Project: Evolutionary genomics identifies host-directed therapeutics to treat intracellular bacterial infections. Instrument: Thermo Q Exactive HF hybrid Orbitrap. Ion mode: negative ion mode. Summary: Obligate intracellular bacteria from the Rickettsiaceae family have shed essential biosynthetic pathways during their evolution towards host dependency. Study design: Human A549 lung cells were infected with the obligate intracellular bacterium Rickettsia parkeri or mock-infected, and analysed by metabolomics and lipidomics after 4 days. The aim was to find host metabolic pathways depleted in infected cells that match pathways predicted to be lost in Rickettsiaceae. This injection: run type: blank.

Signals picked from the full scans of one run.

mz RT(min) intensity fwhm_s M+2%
531.3031 1.09 4.8e5 1 -
66.2874 1.09 4.3e5 2 -
66.2885 1.09 3.6e5 2 -
215.1287 1.09 3.3e5 2 -
193.0868 1.09 2.7e5 3 -
391.0208 1.09 2.5e5 2 -
291.0074 1.09 2.0e5 15 -
575.3287 1.09 2.0e5 1 -
92.0254 1.09 1.7e5 3 -
241.1445 1.09 1.7e5 5 -
401.0497 1.09 1.7e5 2 -
333.1352 1.09 1.6e5 2 -
455.1044 1.09 1.6e5 2 -
393.0178 1.09 1.6e5 3 -
255.1602 1.09 1.4e5 3 -
79.9574 1.09 1.4e5 2 -
353.2698 1.09 1.4e5 2 -
257.2122 1.09 1.1e5 5 -
168.1028 1.09 1.0e5 2 -
269.2122 1.09 9.2e4 3 -
277.1444 1.09 7.4e4 3 -
79.9560 1.09 6.4e4 3 -
101.0607 1.09 6.4e4 5 -
570.0166 1.09 5.5e4 2 -
222.9834 1.09 5.2e4 4 -
325.1842 1.10 4.9e5 3 -
84.9907 1.10 4.6e5 2 -
130.9924 1.10 3.3e5 5 -
236.0784 1.10 1.8e5 3 -
185.1181 1.10 1.7e5 3 -
135.0451 1.10 1.3e5 3 -
211.1339 1.10 9.9e4 3 -
252.0909 1.10 8.7e4 2 -
197.1181 1.10 7.2e4 3 -
303.0074 1.10 6.1e4 14 -
395.0145 1.10 5.3e4 3 -
241.8234 1.10 6.5e5 2 -
187.8421 1.10 5.5e5 2 -
212.8642 1.10 4.9e5 2 -
203.9058 1.10 3.6e5 2 -
193.8770 1.10 3.5e5 2 -
181.8529 1.10 3.1e5 2 -
222.8111 1.10 3.1e5 2 -
278.8283 1.10 2.8e5 2 -
236.1053 1.10 2.6e5 2 -
280.8253 1.10 2.3e5 2 -
221.1545 1.10 1.9e5 2 -
257.1395 1.10 1.6e5 3 -
182.8744 1.10 1.6e5 2 -
431.1834 1.10 1.6e5 2 -
407.1689 1.10 1.4e5 2 -
339.2541 1.10 1.3e5 3 -
228.8458 1.10 1.2e5 2 -
195.8739 1.10 1.1e5 2 -
244.9090 1.10 1.0e5 2 -
362.8451 1.10 9.4e4 2 -
146.9874 1.10 9.2e4 5 -
103.0400 1.10 9.2e4 15 -
271.0012 1.10 6.4e4 13 -
73.2948 1.10 5.8e4 4 -
289.1293 1.10 5.4e4 2 -
179.8796 1.10 5.4e4 2 -
243.1965 1.11 3.4e5 3 -
465.3046 1.11 2.7e5 2 -
329.1525 1.11 2.0e5 2 -
201.9473 1.11 1.7e5 2 -
268.0683 1.11 1.4e5 3 -
159.9160 1.11 8.0e4 2 -
123.9112 1.11 6.6e4 3 -
124.9549 1.11 5.8e4 7 -
268.9854 1.11 5.6e4 5 -
171.1025 1.12 4.7e5 3 -
226.9948 1.12 2.5e5 8 -
150.0018 1.12 2.3e5 3 -
317.0328 1.12 1.8e5 3 -
121.9130 1.12 1.8e5 3 -
273.0166 1.12 1.8e5 8 -
367.2160 1.12 1.7e5 2 -
325.2385 1.12 1.2e5 3 -
128.9968 1.12 1.1e5 15 -
307.0028 1.12 8.6e4 3 -
305.0231 1.12 7.5e4 14 -
416.3381 1.12 6.8e4 2 -
320.9982 1.12 6.3e4 9 -
337.0295 1.12 6.3e4 9 -
142.9925 1.12 6.1e4 3 -
311.8434 1.12 5.4e4 8 -
186.9823 1.12 5.1e4 2 -
329.0046 1.12 5.1e4 6 -
299.1975 1.12 5.8e5 2 -
157.8718 1.12 4.5e5 2 -
159.8694 1.12 1.3e5 3 -
272.1869 1.12 9.9e4 2 -
316.1876 1.12 8.8e4 2 -
149.0029 1.12 6.8e4 14 -
281.1424 1.12 5.9e4 2 -
297.1706 1.12 5.5e4 2 -
177.0556 1.12 5.0e4 3 -
375.2420 1.13 5.7e5 2 30
402.2610 1.13 4.8e5 2 -
239.1288 1.13 3.5e5 2 -
211.0975 1.13 2.4e5 2 -
229.1808 1.13 2.2e5 3 -
485.1958 1.13 1.7e5 2 -
453.2582 1.13 1.7e5 2 -
213.1132 1.13 1.5e5 5 -
237.1166 1.13 1.4e5 2 -
183.1025 1.13 1.3e5 3 -
313.2385 1.13 1.3e5 3 -
289.1690 1.13 1.2e5 2 -
182.0096 1.13 1.0e5 2 -
84.8168 1.13 7.7e4 2 -
165.0224 1.13 7.1e4 14 -
465.1380 1.13 7.0e4 2 -
257.1032 1.13 6.3e4 3 -
84.8184 1.13 5.9e4 2 -
88.3005 1.13 5.4e4 2 -
426.9679 1.14 5.4e5 2 -
187.1339 1.14 3.8e5 3 -
213.0152 1.14 2.8e5 2 -
91.0190 1.14 1.8e5 4 -
345.1470 1.14 1.3e5 3 -
499.1311 1.14 9.7e4 2 -
190.9753 1.14 7.4e4 3 -
229.1445 1.15 5.5e5 2 -
297.1530 1.15 4.2e5 3 -
157.1232 1.15 7.0e4 2 -
355.2490 1.15 5.3e4 2 -
425.2580 1.15 5.5e5 2 -
195.0662 1.15 1.4e5 2 -
241.1080 1.15 6.8e4 7 -
303.0174 1.15 6.1e4 3 -
267.1602 1.15 6.0e4 3 -
395.2439 1.15 5.5e4 2 -
297.2070 1.15 5.4e4 3 -
215.1652 1.16 4.8e5 3 -
163.0400 1.16 2.3e5 2 -
126.8808 1.16 1.5e5 10 -
258.0290 1.16 1.2e5 4 -
200.9980 1.16 9.2e4 14 -
315.2541 1.16 7.4e4 3 -
190.9935 1.16 5.3e4 14 -
127.0149 1.16 5.2e4 4 -
199.0975 1.17 4.4e5 3 -
197.0819 1.17 3.9e5 2 -
201.1496 1.17 3.3e5 3 -
136.8630 1.17 3.3e5 8 -
170.8707 1.17 3.0e5 9 -
100.9336 1.17 2.3e5 21 -
209.0041 1.17 2.2e5 21 -
141.8679 1.17 1.8e5 9 -
169.0869 1.17 1.5e5 16 -
273.1343 1.17 1.4e5 2 -
106.0410 1.17 1.3e5 2 -
155.1077 1.17 1.0e5 2 -
299.2228 1.17 1.0e5 4 -
259.1187 1.17 8.9e4 2 -
264.9916 1.17 8.8e4 15 -
120.0566 1.17 8.8e4 2 -
411.2419 1.17 8.2e4 2 -
191.0135 1.17 7.9e4 14 -
119.0502 1.17 7.1e4 2 -
298.8070 1.17 6.7e4 15 -
437.0230 1.17 5.8e4 9 -
138.8601 1.17 5.6e4 6 -
225.1131 1.17 5.5e4 6 -
214.8800 1.17 2.4e5 9 -
198.1135 1.17 2.1e5 1 -
255.1601 1.17 1.8e5 2 -
315.1366 1.17 1.4e5 2 -
201.1132 1.17 1.4e5 3 -
143.0712 1.17 9.8e4 9 -
141.0556 1.17 9.6e4 5 -
214.0026 1.17 8.6e4 2 -
271.1664 1.17 8.2e4 1 -
283.1914 1.17 7.2e4 1 -
92.0254 1.17 6.8e4 2 -
222.9837 1.17 6.4e4 3 -
112.9644 1.17 6.0e4 6 -
315.8333 1.17 5.7e4 8 -
259.1551 1.17 5.4e4 5 -
124.0403 1.17 5.2e4 16 -
227.9795 1.18 5.4e5 2 -
285.2071 1.18 2.0e5 4 -
305.0636 1.18 8.6e4 2 -
211.1338 1.18 6.2e4 3 -
376.8125 1.18 5.7e4 5 -
141.0920 1.18 5.6e4 3 -
305.0038 1.18 5.3e4 10 -
371.2440 1.19 1.2e5 2 -
325.1673 1.19 8.8e4 3 -
98.9068 1.19 7.4e4 5 -
327.2176 1.19 5.1e4 3 -
173.0818 1.20 4.3e5 2 -
209.0854 1.20 3.0e5 2 -
215.1288 1.20 2.1e5 2 -
469.2841 1.20 1.7e5 2 -
168.0302 1.20 9.5e4 2 -
98.0248 1.20 8.1e4 4 -
153.0920 1.20 5.8e4 4 -
